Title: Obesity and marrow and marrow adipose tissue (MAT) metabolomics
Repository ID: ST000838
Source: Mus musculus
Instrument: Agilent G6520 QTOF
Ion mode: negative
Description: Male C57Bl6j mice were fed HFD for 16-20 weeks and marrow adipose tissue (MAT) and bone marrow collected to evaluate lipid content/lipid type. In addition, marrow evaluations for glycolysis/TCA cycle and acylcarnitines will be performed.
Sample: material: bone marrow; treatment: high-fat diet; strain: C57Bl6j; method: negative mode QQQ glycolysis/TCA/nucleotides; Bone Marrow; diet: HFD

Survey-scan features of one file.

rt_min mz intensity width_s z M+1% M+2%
1.51 572.483 1.2e4 5 1 36 49
1.72 232.925 5.5e3 7 - - -
1.79 737.539 5.9e3 14 1 51 47
1.80 530.304 2.0e4 15 1 35 37
1.80 554.344 1.7e4 22 1 35 -
1.80 558.333 1.2e4 16 1 34 32
1.80 596.528 1.0e4 4 1 39 -
1.80 556.324 9.9e3 16 1 35 -
1.80 582.377 9.9e3 20 - - -
1.80 516.324 6.2e3 16 - - -
1.80 580.354 5.6e3 12 - - -
1.89 761.584 6.6e3 13 1 50 26
1.90 840.573 1.0e4 8 1 50 47
1.90 816.554 9.6e3 14 1 50 -
1.90 818.570 8.5e3 9 1 40 37
1.90 792.547 6.4e3 14 1 47 -
1.92 572.483 3.4e4 15 1 39 46
1.92 391.261 1.0e4 14 1 27 -
1.92 413.285 7.0e3 9 1 30 -
1.92 616.474 5.8e3 18 1 42 20
1.92 393.267 5.2e3 12 1 24 26
1.94 281.249 3.0e4 14 1 18 -
1.94 279.234 2.0e4 14 1 20 -
1.94 536.507 1.8e4 12 1 41 16
1.94 415.306 1.3e4 13 1 25 26
1.94 59.014 8.0e3 17 - - -
1.94 682.591 5.2e3 14 1 46 47
1.95 255.234 2.3e4 20 1 20 -
2.04 578.325 5.7e3 23 - - -
2.10 241.086 1.4e4 14 - - -
2.10 121.041 7.0e3 10 - - -
2.10 242.083 5.7e3 12 - - -
2.15 256.060 1.7e4 20 - - -
2.17 258.065 8.0e3 17 1 13 18
2.22 263.045 5.7e3 13 1 16 34
2.24 277.060 7.3e4 14 1 16 -
2.25 279.042 2.5e5 12 1 11 32
2.25 302.067 6.4e3 12 1 20 38
2.25 215.033 5.2e3 11 - - -
2.28 111.020 5.6e4 13 1 6 -
2.32 560.332 7.6e3 5 1 30 7
2.32 241.013 7.3e3 10 1 10 -
2.32 332.060 6.3e3 15 - - -
2.33 530.303 3.8e4 6 1 29 37
2.33 264.161 3.3e4 5 1 19 -
2.33 737.535 1.4e4 6 - - -
2.33 516.324 8.4e3 7 1 30 35
2.33 205.036 7.0e3 8 - - -
2.33 313.102 6.8e3 13 - - -
2.33 129.021 5.3e3 5 - - -
2.35 722.515 1.3e5 5 1 47 27
2.35 766.540 8.5e4 5 1 43 12
2.35 764.525 8.1e4 5 1 47 -
2.35 750.546 6.7e4 5 1 46 25
2.35 738.513 6.2e4 5 - - -
2.35 286.945 5.8e4 5 1 14 98
2.35 748.529 5.6e4 5 1 45 -
2.35 762.512 4.9e4 5 1 52 -
2.35 746.515 4.7e4 5 - - -
2.35 788.525 3.2e4 5 1 50 -
2.35 790.540 2.5e4 5 - - -
2.35 698.515 2.4e4 5 1 50 -
2.35 740.524 2.1e4 5 1 37 -
2.35 726.544 2.0e4 5 1 43 -
2.35 290.939 2.0e4 5 1 12 11
2.35 700.528 1.7e4 6 1 45 28
2.35 742.540 1.5e4 5 1 45 27
2.35 786.510 1.2e4 5 1 50 -
2.35 714.510 1.1e4 5 1 44 -
2.35 736.511 8.7e3 5 - - -
2.35 585.433 7.4e3 4 1 45 15
2.35 716.525 7.0e3 5 1 39 21
2.35 778.565 6.4e3 6 - - -
2.37 817.506 1.4e5 5 1 49 -
2.37 795.521 1.1e5 6 1 45 27
2.37 819.520 1.1e5 5 1 46 -
2.37 841.506 7.0e4 6 1 53 -
2.37 865.505 6.3e4 5 1 57 -
2.37 821.534 5.3e4 5 1 44 -
2.37 843.520 4.5e4 6 - - -
2.37 845.536 4.3e4 6 1 52 25
2.37 867.519 3.6e4 5 1 47 -
2.37 869.535 2.9e4 5 1 48 -
2.37 823.549 2.8e4 5 1 48 18
2.37 582.376 1.5e4 5 1 27 -
2.37 728.558 7.4e3 5 1 39 -
2.37 760.502 5.3e3 6 - - -
2.37 873.565 5.3e3 4 1 53 -
2.38 793.507 7.8e4 6 1 51 -
2.38 771.519 5.9e4 8 1 54 -
2.38 773.534 4.2e4 10 1 63 29
2.40 241.083 1.7e4 8 - - -
2.40 770.509 1.5e4 10 - - -
2.40 134.048 5.7e3 9 1 9 -
2.42 489.279 1.4e4 6 1 32 -
2.43 459.295 3.1e4 6 1 34 11
2.45 769.506 3.2e4 10 - - -
2.45 365.238 1.9e4 6 1 21 -
2.45 409.264 1.4e4 5 1 26 -
2.45 473.293 1.0e4 4 - - -
2.47 557.338 7.9e4 7 1 31 11
2.47 601.365 4.0e4 7 1 34 12
2.47 645.391 1.9e4 6 1 36 13
2.47 689.417 9.6e3 6 1 36 16
2.47 351.221 6.4e3 6 - - -
2.47 395.252 5.2e3 6 - - -
2.48 381.234 1.5e6 6 1 21 7
2.48 425.260 8.0e5 6 1 23 8
2.48 421.229 4.6e5 6 1 22 8
2.48 469.286 3.7e5 6 1 24 8
2.48 513.312 1.7e5 6 1 28 9
2.48 747.520 8.1e4 7 - - -
2.48 321.212 5.0e4 6 1 20 -
2.48 745.504 2.6e4 7 - - -
2.50 337.207 2.5e6 6 1 19 -
2.50 465.308 1.1e5 6 1 34 10
2.50 464.316 5.0e4 7 - - -
2.50 528.311 1.5e4 8 - - -
2.50 721.501 6.2e3 7 - - -
2.52 480.311 1.0e5 7 1 27 5
2.52 529.308 4.2e4 7 - - -
2.52 462.301 2.0e4 7 1 32 -
2.52 307.196 1.7e4 6 1 23 -
2.52 573.334 1.5e4 8 1 30 14
2.52 526.294 1.1e4 8 - - -
2.52 367.223 9.9e3 7 1 28 -
2.52 617.359 6.3e3 8 1 35 16
2.53 293.181 5.5e6 6 1 17 6
2.53 397.229 9.3e5 7 1 20 7
2.53 441.255 2.9e5 6 1 21 8
2.53 485.281 9.5e4 7 1 25 10
2.53 524.280 3.6e4 8 1 31 -
2.53 537.251 1.4e4 6 1 33 11
2.55 309.176 4.9e6 7 1 17 -
2.55 353.202 2.4e6 7 1 19 7
2.55 500.280 9.1e4 9 1 28 9
2.55 436.285 5.8e4 8 1 23 -
2.55 478.296 5.6e4 8 1 27 -
2.57 279.165 3.1e4 7 1 18 8
2.58 339.202 4.0e5 8 1 21 7
2.58 452.280 5.4e4 9 1 26 5
2.58 476.280 2.5e4 9 1 27 -
2.58 438.298 8.0e3 9 1 25 -
2.60 265.149 8.4e6 7 1 15 7
2.60 367.358 1.5e4 7 1 24 -
2.60 531.306 1.2e4 6 1 28 15
2.60 692.411 7.0e3 6 1 41 -
2.62 325.186 9.8e5 7 1 20 6
2.62 365.344 5.0e4 7 1 25 -
2.62 648.384 1.6e4 5 1 35 17
2.62 390.269 1.6e4 7 1 26 8
2.63 509.219 5.0e4 7 1 28 10
2.63 387.327 1.0e4 7 - - -
2.65 311.171 1.0e6 7 1 19 6
2.65 363.328 2.7e4 8 1 29 -
2.65 388.255 2.0e4 7 1 25 -
2.65 569.257 8.4e3 8 1 34 -
2.68 359.296 7.7e4 8 1 28 -
2.68 337.312 3.2e4 8 1 23 -
2.68 362.238 1.8e4 9 - - -
2.68 555.241 1.8e4 7 1 34 14
2.68 361.310 8.9e3 10 - - -
2.68 386.245 8.4e3 7 1 30 -
2.70 297.154 2.6e5 8 1 18 6
2.70 885.552 5.0e4 10 1 51 18
2.70 335.296 3.5e4 8 1 24 -
2.70 357.281 2.7e4 9 - - -
2.70 275.169 1.2e4 8 1 17 -
2.72 243.063 5.0e4 35 1 12 -
2.72 355.266 1.8e4 10 1 30 -
2.72 883.537 1.4e4 10 1 54 -
2.72 368.261 8.1e3 11 - - -
2.73 333.278 5.0e4 10 1 20 -
2.73 323.170 1.2e4 10 - - -
2.73 541.226 1.1e4 8 1 30 11
2.75 331.266 5.7e5 10 1 23 -
2.75 309.281 2.3e5 9 1 22 -
2.77 857.521 1.4e4 12 1 54 -
2.77 367.240 9.8e3 11 - - -
2.78 327.235 6.7e5 9 1 24 -
2.78 329.250 2.5e5 11 1 23 -
2.78 281.039 3.3e4 19 - - -
2.78 358.246 1.8e4 8 - - -
2.78 859.535 1.0e4 11 1 45 -
2.78 372.260 7.6e3 10 - - -
2.78 861.551 6.7e3 12 1 51 25
2.78 342.248 6.4e3 7 - - -
2.78 833.522 5.3e3 10 1 54 -
2.80 283.265 4.0e6 11 1 20 2
2.80 307.266 3.4e5 10 1 22 -
2.80 295.265 3.0e4 9 1 23 -
2.80 299.260 2.4e4 14 - - -
2.80 363.213 2.3e4 9 1 25 -
2.80 365.219 1.2e4 11 - - -
2.80 168.990 7.9e3 12 - - -
2.83 305.249 3.0e5 11 1 20 -
2.83 279.040 9.6e4 21 1 14 -
2.85 303.234 2.2e6 10 1 22 -
2.85 398.328 6.2e3 12 - - -
2.87 281.250 7.7e6 11 1 22 -
